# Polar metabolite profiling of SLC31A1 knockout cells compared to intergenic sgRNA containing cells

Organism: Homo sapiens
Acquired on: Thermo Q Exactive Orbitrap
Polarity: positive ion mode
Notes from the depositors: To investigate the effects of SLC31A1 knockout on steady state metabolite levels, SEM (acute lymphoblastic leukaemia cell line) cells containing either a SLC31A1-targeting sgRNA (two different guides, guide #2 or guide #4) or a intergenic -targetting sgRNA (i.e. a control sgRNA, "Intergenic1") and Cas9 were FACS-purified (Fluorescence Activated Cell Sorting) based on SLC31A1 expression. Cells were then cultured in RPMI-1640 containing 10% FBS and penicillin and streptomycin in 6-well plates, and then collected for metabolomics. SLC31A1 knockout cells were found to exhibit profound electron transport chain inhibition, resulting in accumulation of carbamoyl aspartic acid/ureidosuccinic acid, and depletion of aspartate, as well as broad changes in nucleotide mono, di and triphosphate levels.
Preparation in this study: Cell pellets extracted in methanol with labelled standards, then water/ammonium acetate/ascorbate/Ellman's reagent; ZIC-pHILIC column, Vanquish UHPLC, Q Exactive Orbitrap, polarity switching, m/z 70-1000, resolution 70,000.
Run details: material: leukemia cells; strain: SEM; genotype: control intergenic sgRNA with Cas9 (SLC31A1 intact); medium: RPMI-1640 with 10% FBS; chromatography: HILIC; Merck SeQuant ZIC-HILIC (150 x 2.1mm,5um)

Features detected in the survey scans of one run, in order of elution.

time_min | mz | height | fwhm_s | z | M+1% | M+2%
10.59 | 264.071 | 2.3e5 | 38 | - | - | -
10.59 | 232.140 | 2.3e5 | 19 | - | - | -
10.59 | 251.041 | 2.2e5 | 10 | - | - | -
10.59 | 663.452 | 2.0e5 | 211 | - | - | -
10.59 | 226.056 | 1.3e5 | 9 | - | - | -
10.59 | 414.076 | 1.2e5 | 9 | - | - | -
10.61 | 337.087 | 5.4e5 | 10 | - | - | -
10.61 | 293.097 | 3.8e5 | 15 | - | - | -
10.61 | 284.097 | 3.7e5 | 13 | - | - | -
10.61 | 439.020 | 2.8e5 | 9 | - | - | -
10.61 | 291.082 | 2.2e5 | 13 | - | - | -
10.61 | 711.935 | 2.0e5 | 7 | - | - | -
10.61 | 154.086 | 2.0e5 | 87 | - | - | -
10.61 | 461.001 | 1.8e5 | 10 | - | - | -
10.61 | 252.992 | 1.6e5 | 10 | - | - | -
10.61 | 482.997 | 1.3e5 | 9 | - | - | -
10.61 | 274.975 | 1.3e5 | 14 | - | - | -
10.61 | 342.102 | 1.3e5 | 15 | - | - | -
10.61 | 248.042 | 1.1e5 | 10 | - | - | -
10.63 | 246.985 | 2.7e5 | 10 | - | - | -
10.63 | 347.058 | 1.5e5 | 65 | - | - | -
10.63 | 461.015 | 1.2e5 | 8 | - | - | -
10.63 | 324.092 | 1.1e5 | 60 | - | - | -
10.65 | 209.003 | 4.4e5 | 14 | - | - | -
10.65 | 266.087 | 3.9e5 | 35 | - | - | -
10.65 | 431.079 | 1.1e5 | 29 | - | - | -
10.65 | 187.021 | 1.1e5 | 8 | - | - | -
10.65 | 268.103 | 1.1e5 | 13 | - | - | -
10.67 | 221.077 | 3.6e5 | 15 | - | - | -
10.67 | 203.055 | 1.1e5 | 21 | - | - | -
10.67 | 172.097 | 1.1e5 | 213 | - | - | -
10.69 | 244.045 | 3.8e5 | 14 | - | - | -
10.69 | 259.042 | 2.0e5 | 13 | - | - | -
10.69 | 262.103 | 2.0e5 | 28 | - | - | -
10.69 | 290.086 | 1.2e5 | 45 | - | - | -
10.71 | 338.076 | 1.3e5 | 10 | - | - | -
10.71 | 310.049 | 1.1e5 | 73 | - | - | -
10.73 | 314.108 | 4.5e5 | 16 | - | - | -
10.73 | 140.034 | 3.3e5 | 14 | - | - | -
10.73 | 245.113 | 2.4e5 | 12 | - | - | -
10.73 | 266.027 | 1.3e5 | 10 | - | - | -
10.74 | 236.076 | 1.0e6 | 31 | 1 | 10 | -
10.74 | 327.008 | 3.7e5 | 492 | - | - | -
10.74 | 155.081 | 3.0e5 | 21 | - | - | -
10.76 | 143.045 | 6.7e5 | 10 | - | - | -
10.76 | 110.024 | 1.2e5 | 9 | - | - | -
10.78 | 146.045 | 9.6e5 | 9 | - | - | -
10.78 | 145.061 | 3.7e5 | 12 | - | - | -
10.78 | 188.055 | 1.3e5 | 46 | - | - | -
10.78 | 162.040 | 1.2e5 | 20 | - | - | -
10.80 | 161.056 | 4.8e5 | 13 | - | - | -
10.80 | 335.073 | 4.2e5 | 9 | - | - | -
10.80 | 180.050 | 3.7e5 | 10 | - | - | -
10.80 | 299.087 | 3.0e5 | 12 | - | - | -
10.80 | 222.982 | 2.7e5 | 12 | - | - | -
10.80 | 290.145 | 2.6e5 | 12 | - | - | -
10.80 | 154.013 | 1.4e5 | 10 | - | - | -
10.80 | 712.293 | 1.4e5 | 7 | - | - | -
10.80 | 391.085 | 1.4e5 | 31 | - | - | -
10.82 | 150.998 | 5.5e5 | 12 | - | - | -
10.82 | 198.040 | 4.2e5 | 12 | - | - | -
10.82 | 216.050 | 1.6e5 | 41 | - | - | -
10.82 | 186.040 | 1.5e5 | 122 | - | - | -
10.82 | 142.037 | 1.4e5 | 21 | - | - | -
10.82 | 422.975 | 1.1e5 | 9 | - | - | -
10.84 | 246.061 | 4.7e5 | 14 | - | - | -
10.84 | 706.797 | 3.0e5 | 7 | - | - | -
10.84 | 230.027 | 2.5e5 | 12 | - | - | -
10.84 | 248.087 | 1.7e5 | 16 | - | - | -
10.84 | 381.051 | 1.5e5 | 12 | - | - | -
10.84 | 350.093 | 1.3e5 | 9 | - | - | -
10.84 | 212.016 | 1.2e5 | 8 | - | - | -
10.84 | 184.009 | 1.2e5 | 8 | - | - | -
10.84 | 166.065 | 1.1e5 | 12 | - | - | -
10.86 | 184.066 | 3.7e5 | 21 | - | - | -
10.86 | 208.045 | 1.6e5 | 17 | - | - | -
10.86 | 618.698 | 1.6e5 | 27 | - | - | -
10.86 | 228.123 | 1.2e5 | 105 | - | - | -
10.86 | 212.077 | 1.1e5 | 17 | - | - | -
10.88 | 705.938 | 1.1e6 | 30 | 1 | 10 | -
10.88 | 706.367 | 1.0e6 | 28 | - | - | -
10.88 | 223.075 | 5.8e5 | 10 | - | - | -
10.88 | 244.081 | 5.7e5 | 95 | 1 | 11 | -
10.88 | 245.026 | 4.7e5 | 10 | - | - | -
10.88 | 184.049 | 4.7e5 | 12 | - | - | -
10.88 | 317.047 | 3.6e5 | 10 | - | - | -
10.88 | 712.148 | 3.3e5 | 12 | - | - | -
10.88 | 276.071 | 2.3e5 | 48 | - | - | -
10.88 | 294.081 | 2.2e5 | 67 | - | - | -
10.88 | 712.221 | 2.1e5 | 20 | - | - | -
10.88 | 766.543 | 2.1e5 | 5 | - | - | -
10.88 | 272.039 | 1.7e5 | 15 | - | - | -
10.88 | 212.176 | 1.7e5 | 19 | - | - | -
10.88 | 163.071 | 1.6e5 | 81 | - | - | -
10.88 | 304.161 | 1.6e5 | 13 | - | - | -
10.88 | 126.091 | 1.4e5 | 105 | - | - | -
10.88 | 309.066 | 1.2e5 | 8 | - | - | -
10.90 | 823.426 | 4.2e5 | 21 | 2 | 90 | -
10.90 | 281.029 | 2.3e5 | 9 | - | - | -
10.90 | 250.056 | 1.3e5 | 17 | - | - | -
